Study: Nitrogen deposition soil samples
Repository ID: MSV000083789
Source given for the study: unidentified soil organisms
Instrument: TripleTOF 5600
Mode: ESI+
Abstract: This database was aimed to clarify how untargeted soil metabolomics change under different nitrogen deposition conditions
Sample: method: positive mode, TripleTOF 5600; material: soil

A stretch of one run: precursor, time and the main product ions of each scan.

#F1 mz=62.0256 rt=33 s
# mz	relative abundance
40.9894	29
42.0384	26
49.9890	100
50.9903	6
56.9694	6

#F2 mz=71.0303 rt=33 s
# mz	relative abundance
40.9911	34
41.0275	8
41.5123	3
42.0376	23
46.5117	10
49.9901	100
50.9915	10
53.0195	2
55.5155	7
60.5138	11

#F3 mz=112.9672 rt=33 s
# mz	relative abundance
40.9892	4
54.9401	21
70.9843	11
71.9427	100

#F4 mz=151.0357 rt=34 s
# mz	relative abundance
66.0203	14
68.9832	100
82.0141	2
86.9926	7
96.9873	3
110.0076	15
114.9854	9

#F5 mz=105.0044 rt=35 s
# mz	relative abundance
40.9896	19
41.9894	22
56.9661	7
58.9614	10
68.9815	100
86.9637	16
86.9934	4
96.9901	34

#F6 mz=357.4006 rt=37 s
# mz	relative abundance
84.9590	43
96.9239	4
140.9163	54
158.9283	20
170.9322	36
198.9371	19
198.9500	10
214.9149	100
328.8982	17
344.8570	19

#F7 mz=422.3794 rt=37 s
# mz	relative abundance
84.9604	6
140.9189	25
158.9274	6
170.9257	8
214.9168	100
232.9330	5
344.8724	19
344.9007	6

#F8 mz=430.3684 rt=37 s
# mz	relative abundance
140.9163	50
170.9263	18
214.9187	100
282.9005	9
344.8745	52
344.8913	31

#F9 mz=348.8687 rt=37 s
# mz	relative abundance
84.9587	100
124.9415	20
140.9159	66
158.9292	22
170.9318	23
174.9196	23
198.9370	17
198.9423	33
214.9070	17
214.9175	69

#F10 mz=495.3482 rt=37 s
# mz	relative abundance
140.9185	15
170.9272	10
214.9165	100
266.9211	10
344.8644	16
344.8783	9
345.8746	6
449.0490	10
458.8443	10
474.8367	10

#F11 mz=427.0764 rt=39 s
# mz	relative abundance
98.9749	60
140.9845	20
158.9946	27
170.9932	31
182.9955	76
201.0047	35
243.0140	87
261.0276	100
381.0679	70
427.0740	73

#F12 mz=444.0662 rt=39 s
# mz	relative abundance
98.9753	38
158.9958	39
182.9957	36
201.0068	24
243.0191	50
261.0280	69
282.0112	30
321.0500	19
381.0726	20
444.0674	100

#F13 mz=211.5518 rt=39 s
# mz	relative abundance
69.0355	10
71.9523	11
84.9608	15
94.9815	8
97.0319	13
98.9757	100
101.9503	11
110.9757	32
158.9934	10
164.9893	7

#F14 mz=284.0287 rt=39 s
# mz	relative abundance
71.9534	9
98.9753	100
101.9513	54
124.9919	16
131.0020	14
158.9955	13
161.0121	22
221.0338	38
239.0419	9
284.0300	23

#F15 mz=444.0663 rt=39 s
# mz	relative abundance
98.9751	84
158.9953	79
170.9961	37
182.9959	71
201.0066	51
243.0163	64
261.0284	95
282.0120	39
381.0693	21
444.0646	100

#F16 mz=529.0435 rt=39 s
# mz	relative abundance
183.9517	19
203.0515	8
243.9727	16
285.9778	6
345.9935	5
346.0107	7
365.1043	100
444.0683	16
466.0465	64
529.0456	6

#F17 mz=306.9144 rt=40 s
# mz	relative abundance
71.9530	10
84.9604	4
98.9761	5
101.9500	100
265.8856	14
266.0184	3
283.9048	3

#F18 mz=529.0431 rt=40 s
# mz	relative abundance
183.9514	23
203.0486	10
243.9714	17
261.0268	6
285.9851	7
346.0039	19
365.1036	100
444.0565	12
466.0448	53
529.0436	10

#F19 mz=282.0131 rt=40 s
# mz	relative abundance
68.9648	9
71.9548	10
94.9858	6
98.9753	100
101.9493	18
110.9753	15
124.9910	7
136.0602	5
158.9968	26
219.0170	17

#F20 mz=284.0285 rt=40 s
# mz	relative abundance
71.9539	11
94.9787	7
98.9751	100
101.9517	19
124.9945	13
131.0005	16
152.0564	10
158.9982	16
161.0143	27
221.0324	46

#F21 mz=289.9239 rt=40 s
# mz	relative abundance
71.9533	5
84.9604	100
101.9495	21
112.9192	4
128.0390	4
205.0690	8
218.8937	3
248.8881	3
248.9008	18
266.9075	6

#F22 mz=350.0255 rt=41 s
# mz	relative abundance
70.9803	23
84.9606	44
97.9909	19
98.9863	35
101.9499	50
168.9927	91
194.9808	22
211.9945	61
248.8960	100
254.9996	39

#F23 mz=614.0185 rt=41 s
# mz	relative abundance
165.0013	4
243.9684	5
340.9424	6
365.1032	100
370.9518	9
430.9703	5
466.0488	15
551.0220	30
551.0374	5
614.0108	11

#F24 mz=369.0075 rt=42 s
# mz	relative abundance
98.9777	20
101.9492	9
105.9422	4
144.0002	2
158.9971	7
201.0060	7
205.0680	100
221.0310	4
276.0261	9
306.0203	18

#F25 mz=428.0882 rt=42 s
# mz	relative abundance
143.0187	38
145.9926	19
167.0188	49
185.0268	22
227.0349	37
245.0535	69
248.0247	24
265.8875	26
266.0332	65
428.0883	100

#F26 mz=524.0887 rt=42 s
# mz	relative abundance
98.9753	12
158.9966	22
170.9960	11
182.9959	9
243.0184	19
261.0259	11
263.9963	4
282.0194	4
381.0703	15
444.0627	100

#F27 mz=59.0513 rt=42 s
# mz	relative abundance
41.0449	4
42.0139	10
43.0205	100

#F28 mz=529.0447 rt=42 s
# mz	relative abundance
183.9523	37
203.0543	18
243.0198	6
243.9722	13
261.0275	8
282.0137	6
346.0020	27
365.1033	100
444.0835	7
466.0538	52

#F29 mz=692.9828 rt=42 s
# mz	relative abundance
259.9328	15
289.9630	8
344.9091	8
365.1055	26
421.9853	15
466.0440	13
545.0347	48
566.9817	25
629.9471	11
629.9961	100

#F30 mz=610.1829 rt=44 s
# mz	relative abundance
221.0843	27
267.0008	20
281.0497	25
355.0693	100
361.9617	23
400.9932	16
428.0943	42
530.0337	23
530.0480	18
610.1818	92

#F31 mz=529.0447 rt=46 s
# mz	relative abundance
183.9505	7
203.0551	4
243.9768	24
261.0257	17
285.9845	6
346.0056	24
346.0306	24
365.1068	100
466.0378	36
466.0534	8

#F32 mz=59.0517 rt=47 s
# mz	relative abundance
41.0437	6
42.0096	4
42.0151	17
43.0200	100
44.0281	3

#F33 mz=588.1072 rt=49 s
# mz	relative abundance
215.0083	4
225.0053	35
243.0174	14
257.0316	9
359.0540	16
365.1052	11
495.1090	100
525.1301	30

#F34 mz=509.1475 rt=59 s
# mz	relative abundance
97.0265	1
113.0572	1
129.0087	5
129.0207	6
241.0700	4
291.0541	7
291.0730	26
403.1217	25
509.1537	100

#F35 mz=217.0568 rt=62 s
# mz	relative abundance
41.0445	59
69.0695	87
71.0257	83
83.0467	56
89.0628	51
111.0438	100
111.1159	68
131.0453	62
155.0719	97
173.0818	45

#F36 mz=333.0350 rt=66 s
# mz	relative abundance
70.9828	25
81.9592	25
141.0080	17
141.9787	31
168.9909	100
194.9835	18
211.9932	30
255.0027	87
273.0129	15
287.0265	20

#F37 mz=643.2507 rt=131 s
# mz	relative abundance
436.1487	24
442.1487	63
454.1555	26
460.1577	44
472.1599	54
490.1725	100
589.2240	25
607.2284	53
625.2262	40
625.2467	36

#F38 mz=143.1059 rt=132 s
# mz	relative abundance
40.9753	16
41.0421	19
43.0208	37
55.0573	21
55.9580	35
57.0717	16
71.9521	58
84.9609	65
101.9499	100
107.0909	15

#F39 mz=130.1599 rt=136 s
# mz	relative abundance
41.0451	71
74.0948	85
77.0385	32
103.0532	100
130.1639	56

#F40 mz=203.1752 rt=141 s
# mz	relative abundance
43.0205	13
46.0696	73
56.9670	7
69.0678	8
71.9539	22
82.0140	12
84.9590	62
95.0857	30
101.9505	100
142.0575	12

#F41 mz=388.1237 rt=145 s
# mz	relative abundance
73.0476	29
89.0577	12
139.0035	10
248.9790	14
250.9706	25
266.9964	91
285.0106	12
327.9767	10
355.0703	100
371.0956	17

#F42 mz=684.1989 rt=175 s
# mz	relative abundance
147.0658	12
221.0868	23
267.0015	13
281.0478	13
341.0177	62
355.0682	37
400.9844	11
415.0393	15
429.0902	67
684.1993	100

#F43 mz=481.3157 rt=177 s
# mz	relative abundance
165.1278	24
173.0943	15
303.1935	9
329.2071	20
341.2224	21
371.2231	78
409.2714	32
427.2634	15
427.2873	43
445.2915	100

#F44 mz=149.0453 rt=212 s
# mz	relative abundance
45.0184	10
46.9982	7
65.0402	33
73.0482	26
75.0273	30
93.0336	13
115.0031	58
121.0290	14
133.0131	100
149.0445	9

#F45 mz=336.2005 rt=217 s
# mz	relative abundance
41.0426	4
46.0691	100
84.9595	23
107.0880	12
117.9379	12
197.0899	8

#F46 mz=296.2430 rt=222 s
# mz	relative abundance
45.0362	8
46.0679	100
57.0717	6
89.0614	16
101.0592	4
101.0939	6
107.0701	5
145.1225	7
149.0222	18
251.1897	42

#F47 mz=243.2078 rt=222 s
# mz	relative abundance
46.0675	100
70.9391	32
71.9521	4
84.9609	14
105.0673	26
111.9704	48
135.1178	41
181.1196	7
198.1540	7

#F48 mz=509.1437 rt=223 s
# mz	relative abundance
322.0504	19
339.0522	9
340.0664	13
355.0836	100
391.1222	5
459.1088	5
491.1295	23
491.1908	6
492.1173	4
509.1466	60

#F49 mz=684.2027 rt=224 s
# mz	relative abundance
147.0665	13
207.0344	22
221.0824	43
266.9986	21
281.0480	15
341.0201	100
355.0692	38
400.9919	18
429.0868	97
684.2015	96

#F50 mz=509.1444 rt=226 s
# mz	relative abundance
137.0590	6
295.0587	6
322.0471	9
340.0611	16
355.0792	100
458.1021	7
476.1226	10
491.1308	26
491.1736	5
509.1454	65

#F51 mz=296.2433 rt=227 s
# mz	relative abundance
45.0373	3
46.0685	100
87.0422	9
89.0581	4
89.0654	6
93.0657	6
145.1253	15
149.0264	11
175.0983	8
251.1831	15

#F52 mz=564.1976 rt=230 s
# mz	relative abundance
107.0478	27
167.0694	100
504.1944	58

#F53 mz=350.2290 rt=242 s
# mz	relative abundance
46.0686	27
80.0505	18
137.0976	62
231.8997	100

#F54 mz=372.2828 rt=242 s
# mz	relative abundance
73.0479	50
74.0491	26
86.0964	85
146.1174	37
199.1829	65
250.9733	29
251.9675	46
267.9985	100
327.2000	41
356.0739	29

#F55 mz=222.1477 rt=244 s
# mz	relative abundance
71.9305	2
84.9592	7
91.0592	2
101.0597	10
101.9498	14
105.0695	3
109.1041	10
222.1448	100

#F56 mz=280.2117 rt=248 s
# mz	relative abundance
46.0685	38
57.0714	4
65.0445	4
66.0434	3
117.9360	5
121.0241	7
122.0339	11
149.0256	54
150.0273	100
263.1708	10

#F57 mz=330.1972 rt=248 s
# mz	relative abundance
95.0856	5
98.9834	6
194.0785	4
209.1158	15
244.1099	8
273.1321	4
285.1434	6
314.1691	19
315.1699	7
330.1927	100

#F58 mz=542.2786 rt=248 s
# mz	relative abundance
199.1138	55
229.1198	95
243.0958	45
261.1181	28
281.0845	100
299.1246	29
471.2198	44
507.2317	46
507.2545	58
542.2814	79

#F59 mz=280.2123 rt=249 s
# mz	relative abundance
46.0684	35
93.0336	9
94.0384	7
101.0610	4
121.0292	11
122.0360	13
149.0230	89
150.0256	100
196.0609	6
206.0905	5

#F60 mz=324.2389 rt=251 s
# mz	relative abundance
46.0677	100
93.0705	4
121.0294	4
121.0659	6
145.0704	4
149.0244	52
183.0723	6
204.8919	7
224.0665	7
324.2407	17

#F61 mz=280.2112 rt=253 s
# mz	relative abundance
46.0399	2
46.0681	22
57.0718	6
65.0400	3
73.0294	4
94.0374	4
121.0281	12
122.0337	8
149.0235	88
150.0273	100

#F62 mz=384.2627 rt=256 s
# mz	relative abundance
73.0308	48
89.0625	63
95.0849	14
117.0933	27
133.0862	21
145.1201	22
339.2157	13
339.2402	100
349.1977	27
367.2260	21

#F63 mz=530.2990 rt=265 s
# mz	relative abundance
79.0583	3
157.0981	8
252.1583	100
301.1436	6
367.2262	9
431.2351	10
449.2438	10
484.2100	11
512.2587	15

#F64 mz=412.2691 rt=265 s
# mz	relative abundance
87.0471	59
101.0586	39
224.0975	25
252.1417	35
283.1694	37
331.2131	90
348.1824	61
348.2022	31
366.1803	47
412.2653	100

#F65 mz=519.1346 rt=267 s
# mz	relative abundance
73.0480	20
265.0246	37
281.0526	100
299.0726	14
326.9507	32
451.0624	22
461.2164	23
483.3043	15
501.2557	12
502.2792	20

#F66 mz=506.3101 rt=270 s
# mz	relative abundance
111.0797	16
147.0870	15
159.1121	16
223.1459	18
229.1245	28
301.1766	16
305.1582	30
323.1604	100
365.1693	35
453.2552	20

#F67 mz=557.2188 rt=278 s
# mz	relative abundance
195.0607	11
281.1016	17
367.1270	8
385.1421	14
471.1816	10
511.1723	5
521.2681	5
539.3240	8
548.8340	6
557.2131	100

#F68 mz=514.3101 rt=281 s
# mz	relative abundance
86.1004	4
111.0784	3
236.1649	100
301.1695	7
461.2168	9
478.2642	9
479.3011	6

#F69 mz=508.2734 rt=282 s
# mz	relative abundance
46.0663	19
149.0934	20
230.1801	22
245.1196	29
415.2408	15
455.2515	35
463.2069	32
473.2883	52
491.2618	49
508.2729	100

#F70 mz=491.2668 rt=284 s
# mz	relative abundance
95.0837	41
143.0882	38
149.0955	13
213.1527	47
354.1322	100
438.3000	67
455.2222	91

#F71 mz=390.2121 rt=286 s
# mz	relative abundance
83.0514	6
111.0442	20
129.0554	10
155.0689	21
173.0793	52
227.1245	4
245.1332	3
355.0686	11
355.2230	4
373.1822	100

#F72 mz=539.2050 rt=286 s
# mz	relative abundance
281.0633	23
282.0510	19
283.0469	28
284.0387	47
284.0459	28
284.0637	19
328.9625	20
343.0044	21
486.1778	49
506.1058	100

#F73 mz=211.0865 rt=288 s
# mz	relative abundance
71.0493	20
115.0533	54
140.0510	18
141.0570	18
165.0604	20
167.0574	30
167.0647	45
168.0636	30
169.0767	100
193.0743	86

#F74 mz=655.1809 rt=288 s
# mz	relative abundance
133.0647	8
137.0605	4
187.0769	3
307.0895	14
331.0783	100
491.1404	37
509.1384	7
655.1746	28

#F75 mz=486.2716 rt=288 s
# mz	relative abundance
91.0560	11
95.0809	5
165.1261	42
177.0588	12
187.1523	6
199.0689	7
262.0597	11
273.1801	12
451.2441	25
486.2663	100

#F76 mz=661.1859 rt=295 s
# mz	relative abundance
528.1493	16
556.1821	41
574.1749	13
599.1923	14
601.1491	41
611.1419	38
611.1577	10
643.1627	11
643.3131	11
661.1917	100

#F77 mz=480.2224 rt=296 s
# mz	relative abundance
95.0829	10
105.0689	13
162.0689	17
179.0660	9
197.1325	18
273.0738	21
281.0648	11
311.0893	100
343.1172	60
427.2431	20

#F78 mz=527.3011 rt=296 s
# mz	relative abundance
169.0858	51
177.0916	26
284.1623	100
379.2401	39
509.2958	89

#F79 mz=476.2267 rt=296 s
# mz	relative abundance
137.0626	20
147.0448	16
179.0693	33
215.0703	39
279.1030	19
289.0904	17
307.0988	100
321.1114	36
339.1183	60
441.2102	33

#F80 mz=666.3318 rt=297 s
# mz	relative abundance
46.0699	38
69.0351	37
155.0641	40
173.0921	11
395.1608	32
431.1791	100
535.2496	74
631.3363	60

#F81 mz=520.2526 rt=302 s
# mz	relative abundance
147.0666	23
281.0534	59
282.0486	38
323.1290	100
397.1500	30
439.2903	21
467.2562	66
502.2670	23
503.2599	17
503.3173	34

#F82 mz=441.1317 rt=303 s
# mz	relative abundance
261.0976	13
295.2190	11
323.1104	11
326.0513	11
347.1079	12
348.1143	13
349.1185	26
351.1381	13
397.1424	100
441.1264	74

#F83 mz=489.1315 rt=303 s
# mz	relative abundance
351.1154	23
361.1292	17
388.1172	13
389.1307	29
399.1373	94
416.1135	8
416.1437	15
417.1189	53
443.1068	20
443.1305	100

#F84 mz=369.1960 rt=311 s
# mz	relative abundance
81.0750	15
119.0187	19
181.0538	18
195.0657	25
211.0571	37
251.0968	27
287.1334	13
333.1773	48
351.1339	11
369.1978	100

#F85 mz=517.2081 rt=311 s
# mz	relative abundance
207.0753	17
211.0649	13
379.1441	17
383.1231	17
415.1407	100
421.2897	12
457.2272	19
464.2259	12
464.2838	12
499.3302	13

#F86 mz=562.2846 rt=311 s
# mz	relative abundance
111.0409	8
155.0690	13
173.0813	32
183.1031	2
201.1188	8
334.2313	4
345.1508	7
345.1667	4
545.2539	100
562.2791	15

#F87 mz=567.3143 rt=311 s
# mz	relative abundance
72.0822	56
86.0989	35
349.1727	18
437.2733	98
536.8015	22
558.8002	100

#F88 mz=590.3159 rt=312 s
# mz	relative abundance
46.0700	45
110.0727	59
178.1252	75
227.1729	64
364.2375	54
449.3188	45
477.3177	77
505.3356	63
513.2534	64
562.4093	100

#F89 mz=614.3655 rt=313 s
# mz	relative abundance
105.0691	65
153.0913	16
223.0753	14
228.1942	100
283.0387	21
329.1497	23
478.3026	28
491.2440	21
561.3381	71
614.3588	55

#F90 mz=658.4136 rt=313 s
# mz	relative abundance
197.0981	7
281.1789	11
298.2085	9
409.2481	17
412.2417	14
505.2993	11
623.3761	100
641.3807	97
641.4066	13
658.4182	39

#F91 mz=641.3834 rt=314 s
# mz	relative abundance
86.0953	5
187.1457	10
326.1572	14
338.2060	33
412.2345	16
483.2673	28
528.2897	23
623.3775	85
623.4086	6
641.3761	100

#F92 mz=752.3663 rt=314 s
# mz	relative abundance
46.0659	3
155.0689	6
173.0886	3
241.1051	4
259.1232	1
517.2147	4
752.3710	100

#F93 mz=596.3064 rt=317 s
# mz	relative abundance
85.0644	25
147.0441	27
179.0730	27
240.1945	31
307.0933	31
317.1353	100
325.1081	22
339.1152	51
441.1868	37
596.3137	24

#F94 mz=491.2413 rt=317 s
# mz	relative abundance
121.0652	3
129.0751	2
173.0986	7
199.1138	17
209.0949	9
245.1166	100
391.2259	8
473.2762	7
473.3161	2
491.2456	87

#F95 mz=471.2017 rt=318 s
# mz	relative abundance
191.0738	22
276.0744	32
291.0984	38
305.0851	78
319.0950	57
320.1003	23
336.1002	31
337.1016	76
351.1173	100
453.2614	46

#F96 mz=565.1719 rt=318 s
# mz	relative abundance
227.0758	4
311.0947	5
342.0929	4
385.1004	9
403.1139	11
427.1162	100
445.1298	27
487.1389	5
547.3030	4
565.1743	5

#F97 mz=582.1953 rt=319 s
# mz	relative abundance
72.0828	3
334.2222	8
343.0960	10
385.0996	13
427.1216	100
445.1246	20
487.1415	20
541.2776	3
547.1625	8
565.1558	8

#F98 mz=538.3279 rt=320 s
# mz	relative abundance
209.0812	30
281.0468	69
282.0560	55
283.0491	100
343.0179	30
367.2604	31
417.0298	71
417.0510	54
439.2845	34
505.1201	83

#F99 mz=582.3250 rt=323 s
# mz	relative abundance
159.1221	8
167.1066	5
255.0716	10
385.1017	21
427.1121	100
487.1448	14
487.1628	5
564.2269	15

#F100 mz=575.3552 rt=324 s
# mz	relative abundance
105.0725	37
189.0878	61
197.1368	42
387.1805	100
425.1409	57
498.1067	38
557.3013	40
558.3187	40
566.8481	50
575.3541	81
